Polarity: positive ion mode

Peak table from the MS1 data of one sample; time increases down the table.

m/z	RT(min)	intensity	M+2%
345.802	0.06	2.4e1	-
378.839	0.07	4.2e1	-
386.838	0.08	4.8e1	-
383.839	0.08	5.4e1	-
159.964	0.09	3.1e1	-
146.954	0.09	2.7e1	-
343.812	0.10	3.2e1	-
302.850	0.10	2.8e1	-
156.968	0.10	2.5e1	-
100.957	0.13	3.0e1	-
223.983	0.13	2.4e1	-
298.083	0.14	2.9e1	-
385.837	0.14	5.3e1	-
343.807	0.14	3.7e1	-
386.836	0.15	5.7e1	-
100.007	0.15	2.3e1	-
345.811	0.17	3.0e1	-
149.025	0.17	2.7e1	-
491.751	0.18	3.5e1	-
299.864	0.18	2.3e1	-
223.060	0.19	2.9e1	-
223.989	0.19	3.0e1	-
267.892	0.19	2.5e1	-
139.959	0.20	3.9e1	-
188.974	0.23	3.3e1	-
133.974	0.23	3.1e1	-
488.741	0.23	2.5e1	-
177.052	0.24	3.5e1	-
149.021	0.24	2.6e1	-
118.948	0.24	2.3e1	-
384.837	0.25	6.5e1	-
137.963	0.25	5.9e1	-
306.886	0.25	3.4e1	-
183.963	0.25	2.6e1	-
381.835	0.25	4.1e1	-
341.812	0.25	3.8e1	-
343.816	0.26	3.0e1	-
100.963	0.26	2.9e1	-
116.952	0.27	4.8e1	-
383.836	0.28	6.1e1	-
188.975	0.28	3.9e1	-
378.831	0.28	3.3e1	-
386.833	0.29	4.7e1	-
159.967	0.29	3.6e1	-
146.957	0.30	3.4e1	-
146.952	0.30	2.7e1	-
102.965	0.30	2.5e1	-
149.934	0.31	5.6e1	-
342.816	0.31	3.3e1	-
388.837	0.32	3.3e1	-
144.969	0.32	3.3e1	-
378.838	0.34	3.9e1	-
267.898	0.35	3.5e1	-
298.857	0.35	2.4e1	-
281.050	0.36	5.5e1	-
100.962	0.36	3.2e1	-
178.990	0.37	3.9e1	-
147.943	0.38	8.6e1	-
306.888	0.38	2.5e1	-
491.749	0.38	2.4e1	-
379.836	0.39	3.4e1	-
177.054	0.39	3.3e1	-
183.964	0.39	2.5e1	-
188.979	0.40	3.3e1	-
156.965	0.40	2.4e1	-
377.837	0.41	2.5e1	-
489.751	0.41	3.2e1	-
381.834	0.42	4.5e1	-
130.963	0.42	4.0e1	-
298.080	0.42	2.9e1	-
489.737	0.42	2.7e1	-
138.975	0.43	5.3e1	-
385.835	0.43	4.4e1	-
161.966	0.43	3.4e1	-
343.821	0.43	3.1e1	-
259.854	0.44	2.8e1	-
298.854	0.45	3.1e1	-
380.837	0.46	5.8e1	-
159.966	0.46	3.4e1	-
142.957	0.46	3.4e1	-
490.736	0.46	2.5e1	-
341.812	0.47	3.8e1	-
382.836	0.47	7.1e1	-
103.962	0.50	3.9e1	-
342.808	0.50	2.8e1	-
146.955	0.51	3.3e1	-
379.832	0.51	3.0e1	-
187.977	0.51	2.9e1	-
116.952	0.52	5.8e1	-
161.970	0.52	3.7e1	-
377.833	0.52	3.1e1	-
178.988	0.52	3.7e1	-
142.961	0.52	3.5e1	-
345.812	0.52	2.9e1	-
338.817	0.52	2.8e1	-
341.813	0.53	3.5e1	-
223.985	0.53	3.4e1	-
493.746	0.53	2.5e1	-
298.858	0.54	2.7e1	-
183.961	0.54	2.3e1	-
